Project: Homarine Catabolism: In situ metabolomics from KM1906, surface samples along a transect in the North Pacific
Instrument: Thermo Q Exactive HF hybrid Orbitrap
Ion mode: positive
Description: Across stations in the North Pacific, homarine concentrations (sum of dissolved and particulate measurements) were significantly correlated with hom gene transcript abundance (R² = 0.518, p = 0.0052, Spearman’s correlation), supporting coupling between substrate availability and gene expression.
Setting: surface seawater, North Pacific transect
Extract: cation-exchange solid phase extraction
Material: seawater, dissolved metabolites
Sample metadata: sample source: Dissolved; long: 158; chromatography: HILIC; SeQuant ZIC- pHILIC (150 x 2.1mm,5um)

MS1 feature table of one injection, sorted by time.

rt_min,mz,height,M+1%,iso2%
15.49,452.881,1.5e4,-,-
15.49,284.295,1.5e4,-,-
15.50,60.058,4.5e4,-,-
15.50,314.147,1.6e4,-,-
15.53,101.079,1.9e4,-,-
15.53,499.894,1.7e4,-,-
15.55,479.864,2.5e4,-,-
15.55,158.096,1.5e4,-,-
15.56,213.278,1.6e4,-,-
15.58,460.854,1.5e4,-,-
15.60,556.843,1.8e4,-,-
15.61,101.071,4.9e4,-,-
15.61,382.130,1.9e4,-,-
15.61,604.821,1.7e4,-,-
15.61,233.123,1.5e4,-,-
15.63,468.942,2.0e4,-,-
15.63,189.113,1.9e4,-,-
15.64,473.897,2.7e4,-,-
15.67,212.165,1.9e4,-,-
15.67,316.188,1.8e4,-,-
15.69,421.873,1.7e4,-,-
15.69,547.916,1.6e4,-,-
15.71,340.268,2.6e4,-,-
15.71,416.862,1.8e4,-,-
15.71,249.185,1.5e4,-,-
15.72,280.900,2.0e4,-,-
15.72,476.891,2.0e4,-,-
15.72,147.080,1.6e4,-,-
15.72,104.107,1.6e4,-,-
15.72,82.066,1.5e4,-,-
15.74,456.883,3.0e4,-,-
15.74,136.076,1.5e4,-,-
15.75,77.039,3.5e4,-,-
15.75,321.914,3.2e4,-,-
15.75,212.212,1.6e4,-,-
15.77,398.913,3.1e4,-,-
15.77,506.853,1.6e4,-,-
15.80,513.946,2.1e4,-,-
15.80,303.903,1.5e4,-,-
15.81,209.154,1.6e4,-,-
15.83,401.887,6.0e4,-,-
15.83,447.347,1.5e4,-,-
15.88,244.933,3.5e4,-,-
15.89,230.248,1.5e4,-,-
15.91,294.972,1.5e4,-,-
15.95,582.839,3.0e4,35,-
15.95,518.901,2.6e4,-,-
15.95,383.876,2.4e4,-,-
15.95,213.278,1.7e4,-,-
15.95,183.138,1.6e4,-,-
15.95,149.117,1.5e4,-,-
15.97,240.884,2.1e4,-,-
15.97,172.097,1.5e4,-,-
15.99,133.097,3.6e4,-,-
15.99,77.039,3.5e4,-,-
16.00,422.869,5.1e4,-,-
16.00,381.880,2.2e4,-,-
16.00,660.816,1.9e4,-,-
16.00,124.041,1.9e4,-,-
16.00,477.869,1.8e4,-,-
16.00,211.169,1.8e4,-,-
16.00,174.113,1.6e4,-,-
16.00,123.081,1.6e4,-,-
16.02,357.973,2.0e4,-,-
16.02,101.080,1.5e4,-,-
16.03,184.889,3.3e4,-,-
16.06,230.175,1.7e4,-,-
16.08,313.983,4.3e4,-,-
16.08,138.091,1.6e4,-,-
16.08,423.869,1.5e4,-,-
16.08,111.044,1.5e4,-,-
16.10,186.149,2.2e4,-,-
16.10,170.118,1.7e4,-,-
16.10,480.860,1.5e4,-,-
16.11,397.916,4.7e4,-,-
16.11,210.196,1.8e4,-,-
16.13,522.872,2.7e4,-,-
16.19,393.958,2.5e4,-,-
16.19,129.091,1.7e4,-,-
16.19,200.128,1.6e4,-,-
16.21,124.041,2.0e4,-,-
16.22,116.107,7.6e4,-,-
16.22,504.861,2.5e4,-,-
16.22,451.927,1.5e4,-,-
16.27,500.890,2.9e4,-,-
16.27,435.951,2.4e4,-,-
16.28,77.039,3.8e4,-,-
16.28,115.050,2.0e4,-,-
16.28,144.081,1.5e4,-,-
16.31,227.263,1.7e4,-,-
16.35,447.347,1.6e4,-,-
16.35,138.091,1.6e4,-,-
16.36,573.912,1.6e4,-,-
16.36,143.011,1.5e4,-,-
16.39,475.893,3.2e4,-,-
16.39,261.143,1.5e4,-,-
16.41,162.907,3.8e4,-,-
16.41,420.332,2.5e4,-,-
16.41,185.154,2.4e4,-,-
16.41,127.087,1.8e4,-,-
16.41,517.904,1.8e4,-,-
16.41,229.199,1.8e4,-,-
16.41,266.915,1.6e4,-,-
16.41,209.154,1.5e4,-,-
16.42,166.064,1.7e4,-,-
16.42,153.127,1.6e4,-,-
16.42,123.081,1.6e4,-,-
16.44,469.938,6.1e4,-,-
16.46,124.041,1.8e4,-,-
16.47,578.868,3.0e4,-,-
16.49,362.929,2.4e4,-,-
16.49,208.127,2.0e4,-,-
16.49,111.117,1.6e4,-,-
16.50,318.939,5.3e4,-,-
16.50,599.852,1.6e4,-,-
16.50,678.826,1.6e4,-,-
16.50,369.135,1.5e4,-,-
16.52,295.973,1.5e4,-,-
16.52,580.859,1.5e4,-,-
16.55,364.867,1.7e4,-,-
16.55,104.107,1.6e4,-,-
16.58,230.175,1.5e4,-,-
16.60,195.122,1.9e4,-,-
16.60,183.138,1.6e4,-,-
16.61,399.891,6.6e4,-,-
16.61,150.091,1.9e4,-,-
16.61,206.140,1.6e4,-,-
16.63,392.960,3.5e4,-,-
16.64,390.964,3.9e4,-,-
16.64,600.849,3.1e4,-,-
16.67,189.113,1.6e4,-,-
16.69,373.949,1.8e4,-,-
16.71,133.101,1.8e4,-,-
16.71,227.266,1.6e4,-,-
16.75,170.118,1.6e4,-,-
16.77,77.039,4.1e4,-,-
16.77,84.058,1.5e4,-,-
16.78,317.942,1.6e4,-,-
16.78,214.905,1.5e4,-,-
16.81,136.062,2.6e4,-,-
16.81,480.860,2.0e4,-,-
16.81,323.910,1.9e4,-,-
16.81,84.081,1.7e4,-,-
16.83,97.040,8.3e4,-,-
16.83,85.051,7.5e4,-,-
16.83,120.056,7.3e4,-,-
16.83,96.056,7.0e4,-,-
16.83,137.057,5.5e4,-,-
16.83,123.055,4.3e4,-,-
16.83,69.045,4.0e4,-,-
16.83,402.885,3.6e4,-,-
16.83,97.051,2.8e4,-,-
16.83,107.061,2.7e4,-,-
16.83,113.046,2.6e4,-,-
16.83,106.066,2.3e4,-,-
16.83,124.039,1.9e4,-,-
16.83,105.070,1.8e4,-,-
16.83,157.122,1.8e4,-,-
16.83,227.262,1.8e4,-,-
16.83,61.048,1.7e4,-,-
16.85,382.877,6.5e4,-,-
16.85,226.053,6.1e4,-,-
16.85,136.076,1.9e4,-,-
16.85,164.107,1.8e4,-,-
16.85,108.045,1.6e4,-,-
16.86,127.087,2.0e4,-,-
16.88,101.079,1.7e4,-,-
16.88,84.045,1.5e4,-,-
16.89,77.039,4.2e4,-,-
16.89,144.081,2.2e4,-,-
16.89,228.105,1.9e4,-,-
16.89,179.064,1.8e4,-,-
16.89,374.903,1.6e4,-,-
16.89,364.866,1.5e4,-,-
16.91,250.051,2.9e4,-,-
16.91,124.051,2.8e4,-,-
16.91,277.098,1.9e4,-,-
16.91,314.147,1.6e4,-,-
16.91,208.127,1.5e4,-,-
16.92,333.056,1.5e4,-,-
16.92,241.003,1.5e4,-,-
16.94,199.054,3.4e4,-,-
16.94,78.956,3.3e4,-,-
16.94,202.933,1.8e4,-,-
16.94,109.076,1.6e4,-,-
16.95,338.870,2.3e4,-,-
16.95,421.873,1.8e4,-,-
16.97,124.097,2.1e4,-,-
16.97,159.149,2.1e4,-,-
16.97,93.041,1.7e4,-,-
16.99,128.071,1.5e4,-,-
17.00,178.123,1.6e4,-,-
17.03,234.134,1.9e4,-,-
17.03,108.056,1.5e4,-,-
17.03,111.044,1.5e4,-,-
17.05,86.097,2.1e4,-,-
17.05,186.149,1.9e4,-,-
17.06,296.918,1.9e4,-,-
17.06,656.845,1.7e4,-,-
17.06,356.279,1.5e4,-,-
